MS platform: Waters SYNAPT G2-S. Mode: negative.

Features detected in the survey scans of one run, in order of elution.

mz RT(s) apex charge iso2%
307.853 829 1.1e3 - -
135.902 829 1.1e3 - -
371.896 829 1.0e3 - -
240.907 829 1.0e3 - -
149.907 829 1.0e3 - -
278.850 829 9.0e2 - -
163.941 829 8.8e2 - -
261.847 829 6.8e2 - -
427.852 829 6.7e2 - -
463.759 829 6.5e2 - -
237.905 829 6.3e2 - -
605.744 829 6.0e2 - -
439.881 829 5.8e2 1 -
595.688 829 4.9e2 - -
478.762 829 4.8e2 1 -
149.927 829 4.4e2 - -
395.775 829 4.2e2 - -
166.909 829 4.2e2 - -
311.829 829 4.1e2 - -
137.899 829 3.4e2 - -
398.857 829 3.4e2 - -
634.745 829 3.2e2 - -
309.853 829 3.2e2 - -
250.838 829 2.9e2 - -
686.758 829 2.8e2 - -
531.747 829 2.7e2 - -
456.776 829 2.2e2 - -
361.805 829 2.0e2 - -
240.903 833 1.1e3 - -
211.907 833 7.3e2 - -
350.853 833 6.7e2 - -
117.935 833 6.4e2 - -
206.971 833 6.0e2 - -
624.791 833 5.8e2 - -
556.805 833 5.7e2 1 -
335.886 833 4.8e2 - -
618.773 833 4.5e2 - -
247.892 833 4.0e2 - -
245.894 833 3.7e2 - -
162.932 833 3.6e2 - -
542.770 833 3.4e2 - -
490.803 833 3.1e2 - -
346.836 833 3.0e2 - -
491.793 833 2.5e2 - -
312.836 833 2.4e2 - -
342.819 833 2.4e2 - -
178.978 833 2.1e2 - -
496.774 833 1.9e2 - -
229.911 833 1.6e2 - -
492.796 837 9.6e2 1 -
459.822 837 6.2e2 - -
428.788 837 5.6e2 1 -
241.898 837 5.3e2 - -
359.867 837 4.9e2 - -
191.934 837 4.7e2 - -
245.892 837 3.4e2 - -
205.933 837 3.1e2 - -
576.747 837 3.1e2 - -
295.830 837 2.8e2 - -
452.805 837 2.7e2 - -
231.870 837 2.5e2 - -
408.842 837 2.2e2 - -
610.755 837 1.9e2 - -
329.868 842 9.8e2 - -
456.784 842 2.7e2 - -
489.823 842 2.5e2 - -
118.966 842 2.2e2 - -
303.842 842 2.0e2 - -
245.876 842 1.9e2 - -
168.916 842 1.8e2 - -
556.796 845 3.1e2 - -
495.835 845 2.6e2 - -
357.869 845 2.4e2 - -
354.849 845 2.3e2 - -
582.869 845 2.1e2 - -
379.850 845 1.4e2 - -
307.850 850 5.2e2 - -
527.807 850 2.9e2 - -
582.760 850 2.7e2 - -
559.779 850 2.6e2 - -
501.851 850 2.5e2 - -
426.791 853 2.3e2 - -
511.845 853 2.3e2 - -
663.779 853 1.7e2 - -
534.828 857 1.6e2 - -
197.902 857 1.4e2 - -
543.815 861 4.5e2 - -
384.926 861 4.5e2 - -
273.860 861 2.5e2 - -
367.859 861 1.4e2 - -
261.887 861 1.1e2 - -
153.912 873 1.0e2 - -
375.876 877 7.0e2 - -
